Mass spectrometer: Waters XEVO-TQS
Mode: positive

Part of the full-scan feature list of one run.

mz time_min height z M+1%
179.226 5.91 1.3e7 - -
760.265 5.93 2.5e7 - -
798.348 5.96 1.4e7 - -
831.439 5.98 1.5e7 - -
798.796 6.12 1.5e7 - -
326.502 6.14 1.3e7 - -
331.431 6.14 1.3e7 - -
757.193 6.17 2.2e7 - -
490.035 6.17 1.3e7 - -
683.203 6.19 1.6e7 - -
832.655 6.21 1.3e7 - -
621.822 6.21 1.3e7 - -
761.097 6.24 1.5e7 - -
831.311 6.24 1.3e7 - -
760.457 6.30 2.0e7 - -
760.137 6.31 2.6e7 - -
833.487 6.31 1.5e7 - -
832.911 6.31 1.4e7 - -
833.679 6.31 1.4e7 - -
833.551 6.31 1.4e7 - -
832.975 6.31 1.4e7 - -
833.231 6.31 1.3e7 - -
833.359 6.31 1.3e7 - -
761.033 6.33 1.7e7 - -
832.847 6.35 1.3e7 - -
798.284 6.37 1.4e7 - -
760.201 6.39 2.5e7 - -
686.403 6.39 1.3e7 - -
760.329 6.40 2.1e7 - -
760.521 6.40 2.0e7 - -
760.713 6.40 1.8e7 - -
751.496 6.40 1.4e7 - -
760.841 6.42 1.8e7 - -
760.905 6.42 1.7e7 - -
686.467 6.47 1.4e7 - -
760.585 6.51 1.8e7 - -
761.161 6.51 1.4e7 - -
760.969 6.58 1.6e7 - -
760.393 6.63 2.0e7 - -
178.586 6.63 1.7e7 - -
751.624 6.65 1.4e7 - -
760.649 6.70 2.1e7 - -
178.650 6.70 1.9e7 - -
760.777 6.70 1.8e7 - -
686.339 6.74 1.5e7 - -
325.798 6.76 1.3e7 - -
178.778 6.81 2.0e7 - -
751.816 6.81 1.3e7 - -
178.906 6.83 2.2e7 - -
179.034 6.83 2.1e7 - -
178.522 6.83 1.5e7 - -
179.226 6.86 1.3e7 - -
180.634 6.86 1.3e7 - -
180.890 6.88 1.5e7 - -
180.698 6.88 1.4e7 - -
331.431 6.91 1.5e7 - -
179.098 6.97 2.0e7 - -
751.176 6.99 1.9e7 - -
751.752 6.99 1.4e7 - -
178.714 7.07 2.0e7 - -
751.304 7.07 1.8e7 - -
181.146 7.07 1.3e7 - -
140.119 7.09 1.4e7 - -
750.408 7.11 2.2e7 - -
139.863 7.13 1.7e7 - -
139.799 7.13 1.6e7 - -
750.600 7.14 2.6e7 - -
798.220 7.14 1.3e7 - -
750.856 7.16 3.0e7 - -
750.536 7.16 2.5e7 - -
178.842 7.16 2.1e7 - -
751.688 7.16 1.5e7 - -
751.880 7.16 1.5e7 - -
139.543 7.16 1.3e7 - -
178.970 7.18 2.3e7 - -
181.082 7.18 1.7e7 - -
180.826 7.20 1.5e7 - -
180.762 7.20 1.4e7 - -
139.479 7.20 1.3e7 - -
750.344 7.21 2.1e7 - -
140.055 7.23 2.0e7 - -
139.927 7.23 1.7e7 - -
751.944 7.23 1.4e7 - -
181.018 7.25 1.5e7 - -
751.112 7.28 2.1e7 - -
139.735 7.30 1.7e7 - -
139.671 7.30 1.6e7 - -
139.607 7.30 1.5e7 - -
750.920 7.32 2.6e7 - -
750.472 7.32 2.5e7 - -
751.240 7.36 1.8e7 - -
751.432 7.36 1.4e7 - -
139.991 7.37 1.7e7 - -
750.792 7.41 2.8e7 - -
751.368 7.41 1.6e7 - -
750.728 7.43 2.7e7 - -
750.664 7.43 2.6e7 - -
750.280 7.43 1.6e7 - -
180.954 7.44 1.7e7 - -
117.845 7.46 1.9e7 - -
